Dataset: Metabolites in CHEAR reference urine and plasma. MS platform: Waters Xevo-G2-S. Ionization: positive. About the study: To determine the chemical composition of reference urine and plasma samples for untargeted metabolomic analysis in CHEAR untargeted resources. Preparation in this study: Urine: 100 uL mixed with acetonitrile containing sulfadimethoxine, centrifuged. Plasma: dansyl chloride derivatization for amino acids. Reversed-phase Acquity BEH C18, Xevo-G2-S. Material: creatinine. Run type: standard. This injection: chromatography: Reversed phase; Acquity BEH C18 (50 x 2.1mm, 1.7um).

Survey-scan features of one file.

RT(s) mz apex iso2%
393 337.104 1.9e2 -
393 133.067 1.8e2 -
394 154.987 2.4e2 -
394 89.626 1.8e2 -
395 90.011 2.4e2 -
395 137.965 2.2e2 -
395 88.506 1.9e2 -
396 90.007 3.5e2 -
396 229.134 3.0e2 -
396 172.956 2.5e2 -
396 279.079 2.3e2 -
396 109.522 1.8e2 -
397 90.527 2.8e2 -
397 182.959 2.7e2 -
397 142.109 1.7e2 -
398 111.014 4.9e2 -
398 99.517 2.0e2 -
399 102.039 6.6e2 -
399 280.098 1.9e2 -
399 167.021 1.7e2 -
400 144.985 3.1e2 -
400 193.933 2.2e2 -
402 242.286 6.4e2 -
402 99.013 3.4e2 -
403 279.107 3.1e2 -
404 112.020 5.4e2 -
404 81.516 4.3e2 -
404 96.962 3.4e2 -
405 98.512 2.3e3 -
405 193.929 2.3e2 -
405 142.112 1.8e2 -
406 158.962 1.7e2 -
407 242.293 3.4e2 -
407 138.989 1.7e2 -
407 158.007 1.7e2 -
408 81.524 7.2e2 -
408 113.970 3.4e2 -
408 234.950 2.4e2 -
408 223.981 1.8e2 -
410 279.103 2.8e2 -
410 183.985 2.4e2 -
410 110.160 1.9e2 -
411 180.988 1.8e2 -
411 183.155 1.7e2 -
412 110.516 3.7e2 -
412 109.020 3.1e2 -
412 111.518 1.7e2 -
414 90.008 4.4e2 -
414 172.953 2.4e2 -
414 141.986 1.8e2 -
415 229.139 3.1e2 -
415 193.931 2.6e2 -
416 137.985 1.4e3 -
416 146.983 1.8e2 -
416 194.121 1.6e2 -
417 96.959 2.4e2 -
418 99.516 1.9e2 -
419 113.964 8.7e2 -
419 167.010 2.2e2 -
420 242.285 8.3e2 -
420 112.022 3.2e2 -
420 154.983 2.1e2 -
421 184.983 2.6e2 -
421 172.957 2.5e2 -
423 81.521 1.1e3 -
423 146.980 3.2e2 -
423 90.012 2.7e2 -
423 98.986 2.5e2 -
424 90.504 2.8e2 -
424 99.012 2.7e2 -
424 138.993 1.9e2 -
425 113.971 2.3e2 -
425 154.979 1.9e2 -
425 279.110 1.8e2 -
426 113.966 6.0e2 -
426 111.014 4.6e2 -
426 113.958 3.5e2 -
426 180.990 2.9e2 -
426 142.961 1.9e2 -
426 193.924 1.8e2 -
427 96.964 4.7e2 -
427 90.008 4.3e2 -
427 112.018 3.6e2 -
427 154.995 3.2e2 -
427 194.117 2.3e2 -
427 158.006 1.9e2 -
428 125.992 3.6e2 -
429 144.977 3.1e2 -
429 102.535 2.1e2 -
429 142.108 1.7e2 -
430 110.153 3.4e2 -
430 111.031 1.8e2 -
431 279.089 6.6e2 -
433 113.960 3.8e2 -
433 158.002 2.8e2 -
433 242.299 2.5e2 -
434 99.010 2.6e2 -
435 118.087 1.6e2 -
436 102.034 2.0e3 -
436 111.026 7.0e2 -
436 112.013 4.1e2 -
436 182.960 2.0e2 -
436 133.064 1.8e2 -
437 110.156 4.7e2 -
437 172.952 2.4e2 -
437 88.505 1.9e2 -
437 184.993 1.8e2 -
437 97.966 1.6e2 -
438 111.019 1.4e3 -
438 109.020 3.0e2 -
438 279.073 1.6e2 -
439 144.980 4.1e2 -
439 96.961 3.6e2 -
439 167.006 2.3e2 -
439 90.512 1.6e2 -
440 110.514 3.3e2 -
440 98.983 2.6e2 -
440 193.935 2.2e2 -
441 98.517 7.3e2 -
441 109.026 2.4e2 -
441 183.161 2.1e2 -
441 234.963 1.9e2 -
441 157.996 1.8e2 -
442 158.007 3.9e2 -
442 144.990 2.1e2 -
443 279.086 3.6e2 -
443 99.013 3.2e2 -
443 167.017 3.1e2 -
443 132.005 1.8e2 -
444 102.041 5.1e2 -
445 109.023 4.5e2 -
445 193.929 2.3e2 -
445 158.955 1.7e2 -
448 146.983 2.0e2 -
451 100.516 3.0e2 -
451 242.273 2.8e2 -
451 138.989 2.5e2 -
451 158.962 2.1e2 -
451 102.010 1.7e2 -
452 110.519 6.4e2 -
452 279.092 3.9e2 -
452 172.958 3.1e2 -
453 138.996 2.5e2 -
453 1122.947 2.1e2 -
454 81.520 1.6e3 -
454 158.000 3.9e2 -
454 144.977 3.0e2 -
455 90.012 5.8e2 -
455 111.149 3.4e2 -
455 125.997 1.7e2 -
456 99.513 3.4e3 -
456 186.979 5.4e2 -
456 142.972 2.8e2 -
456 146.983 2.6e2 -
456 114.015 2.2e2 -
457 242.282 4.4e2 -
457 165.988 3.2e2 -
457 194.118 3.0e2 -
457 135.994 2.4e2 -
458 100.511 1.6e3 -
458 91.013 8.9e2 -
458 139.001 4.1e2 -
458 242.287 3.9e2 -
458 165.995 3.2e2 -
458 93.505 2.7e2 -
458 145.954 1.9e2 -
459 111.020 3.0e4 -
459 184.986 3.1e3 -
459 112.519 1.2e3 -
459 186.984 8.6e2 -
459 100.015 2.7e2 -
459 167.985 2.3e2 -
459 113.026 2.2e2 -
460 142.081 3.1e2 -
460 180.997 3.0e2 -
460 135.998 2.5e2 -
461 111.516 1.1e3 -
461 92.004 6.2e2 -
461 142.134 5.6e2 -
461 100.960 5.5e2 -
461 185.003 5.3e2 -
461 180.987 4.3e2 -
461 91.628 3.5e2 -
461 144.978 3.4e2 -
462 139.988 1.2e5 15
462 90.507 3.2e4 -
462 112.018 8.5e3 -
462 98.962 2.2e3 -
462 111.522 1.8e3 -
462 143.982 1.4e3 -
462 91.008 1.4e3 -
462 92.504 1.1e3 -
462 92.007 7.8e2 -
462 165.992 6.0e2 -
462 186.974 4.9e2 -
462 142.139 4.5e2 -
462 114.019 2.6e2 -
463 91.505 9.1e3 -
463 142.979 3.8e2 -
463 143.951 3.1e2 -
463 117.958 2.9e2 -
463 207.017 2.0e2 -
463 158.989 1.7e2 -
464 143.974 1.3e3 -
464 113.016 9.3e2 -
464 279.098 2.4e2 -
464 68.995 1.9e2 -
464 100.012 1.9e2 -
464 328.916 1.6e2 -
465 113.964 2.2e4 5
465 154.990 6.9e3 8
465 96.961 3.4e3 -
465 138.993 2.2e3 -
465 97.968 1.3e3 -
465 139.962 1.1e3 -
465 142.992 6.1e2 -
465 115.982 5.5e2 -
465 143.962 4.4e2 -
465 144.986 4.2e2 -
465 157.007 3.8e2 -
465 193.925 2.5e2 -
465 167.019 2.4e2 -
465 152.993 1.8e2 -
466 287.887 7.1e3 -
466 183.981 7.5e2 -
466 285.893 4.2e2 -
466 139.956 3.8e2 -
466 146.978 3.2e2 -
466 94.046 2.0e2 -
466 306.897 2.0e2 -
467 287.875 2.3e3 -
467 110.518 8.5e2 -
467 159.968 1.7e2 -
468 138.138 1.9e3 -
468 135.994 5.5e2 -
468 92.508 2.4e2 -
468 142.263 2.4e2 -
468 155.152 2.1e2 -
469 89.507 6.4e4 -
469 109.023 5.5e2 -
469 115.970 4.8e2 -
469 157.013 2.7e2 -
469 114.961 2.1e2 -
469 151.036 1.7e2 -
469 109.522 1.7e2 -
470 141.958 9.1e4 -
470 182.984 7.4e4 -
470 137.987 3.7e4 -
470 88.509 1.7e3 -
470 110.154 9.6e2 -
470 142.968 4.8e2 -
471 97.972 1.0e3 -
471 144.982 6.7e2 -
471 193.934 4.4e2 -
471 288.104 2.7e2 -
471 140.983 2.3e2 -
472 180.980 3.3e2 -
472 89.012 3.3e2 -
472 99.009 3.1e2 -
472 142.981 2.4e2 -
473 139.964 1.2e3 -
473 89.583 4.1e2 -
473 111.969 3.3e2 -
473 201.985 1.9e2 -
474 99.012 4.2e2 -
474 201.996 1.9e2 -
474 160.966 1.6e2 -
475 90.008 3.3e3 -
475 180.992 1.0e3 -
475 125.988 7.8e2 -
475 1123.347 1.7e2 -
475 140.962 1.6e2 -
476 167.013 4.8e2 -
476 234.956 2.8e2 -
476 279.098 2.1e2 -
476 102.015 2.1e2 -
476 158.008 2.0e2 -
477 98.512 2.5e3 -
477 97.964 5.6e2 -
477 89.009 3.9e2 -
477 102.031 3.2e2 -
477 140.999 3.0e2 -
477 61.007 2.5e2 -
477 115.966 2.4e2 -
478 110.522 1.7e3 -
478 156.994 1.9e2 -
479 110.020 1.7e4 -
479 91.500 5.2e2 -
479 111.526 4.1e2 -
479 142.976 1.6e2 -
